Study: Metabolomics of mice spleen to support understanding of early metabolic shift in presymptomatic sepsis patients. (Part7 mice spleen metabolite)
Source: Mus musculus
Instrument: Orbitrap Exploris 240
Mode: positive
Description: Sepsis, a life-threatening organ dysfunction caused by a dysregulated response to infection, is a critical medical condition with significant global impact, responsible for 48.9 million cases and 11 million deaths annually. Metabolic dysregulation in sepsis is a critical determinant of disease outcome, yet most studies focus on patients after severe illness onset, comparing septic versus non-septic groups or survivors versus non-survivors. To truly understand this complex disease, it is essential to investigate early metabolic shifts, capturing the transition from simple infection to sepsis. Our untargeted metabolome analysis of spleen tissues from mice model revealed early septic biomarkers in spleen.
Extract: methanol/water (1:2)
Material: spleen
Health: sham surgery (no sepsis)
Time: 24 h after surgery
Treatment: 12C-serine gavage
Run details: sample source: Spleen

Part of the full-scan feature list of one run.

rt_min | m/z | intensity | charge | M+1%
7.68 | 169.122 | 3.1e5 | - | -
7.69 | 163.075 | 9.5e5 | - | -
7.69 | 384.296 | 5.1e5 | - | -
7.69 | 367.269 | 4.2e5 | - | -
7.69 | 239.128 | 3.3e5 | - | -
7.71 | 259.238 | 1.7e6 | - | -
7.72 | 266.173 | 2.4e6 | - | -
7.72 | 217.122 | 9.1e5 | - | -
7.72 | 267.195 | 4.2e5 | - | -
7.72 | 235.169 | 3.0e5 | - | -
7.73 | 251.128 | 3.6e5 | - | -
7.74 | 596.579 | 1.3e6 | - | -
7.74 | 495.224 | 1.2e6 | - | -
7.74 | 596.329 | 1.1e6 | 2 | 69
7.74 | 378.212 | 1.1e6 | - | -
7.75 | 132.958 | 2.1e6 | - | -
7.75 | 795.104 | 1.8e6 | - | -
7.75 | 795.437 | 1.1e6 | - | -
7.75 | 113.060 | 1.1e6 | - | -
7.75 | 242.211 | 1.0e6 | - | -
7.75 | 304.176 | 9.8e5 | - | -
7.75 | 749.752 | 6.8e5 | - | -
7.75 | 793.118 | 5.5e5 | - | -
7.75 | 773.877 | 5.1e5 | - | -
7.75 | 764.198 | 4.3e5 | - | -
7.75 | 199.180 | 4.3e5 | - | -
7.75 | 799.581 | 3.8e5 | - | -
7.75 | 763.911 | 3.4e5 | - | -
7.75 | 774.270 | 3.4e5 | - | -
7.77 | 135.080 | 2.7e6 | - | -
7.77 | 229.180 | 2.4e6 | - | -
7.77 | 266.152 | 2.3e6 | 1 | 18
7.77 | 177.055 | 2.1e6 | - | -
7.77 | 149.023 | 1.9e6 | - | -
7.77 | 821.516 | 1.8e6 | - | -
7.77 | 107.049 | 1.7e6 | - | -
7.77 | 298.178 | 1.4e6 | - | -
7.77 | 243.195 | 1.3e6 | - | -
7.77 | 762.837 | 1.3e6 | 2 | 54
7.77 | 858.959 | 1.1e6 | - | -
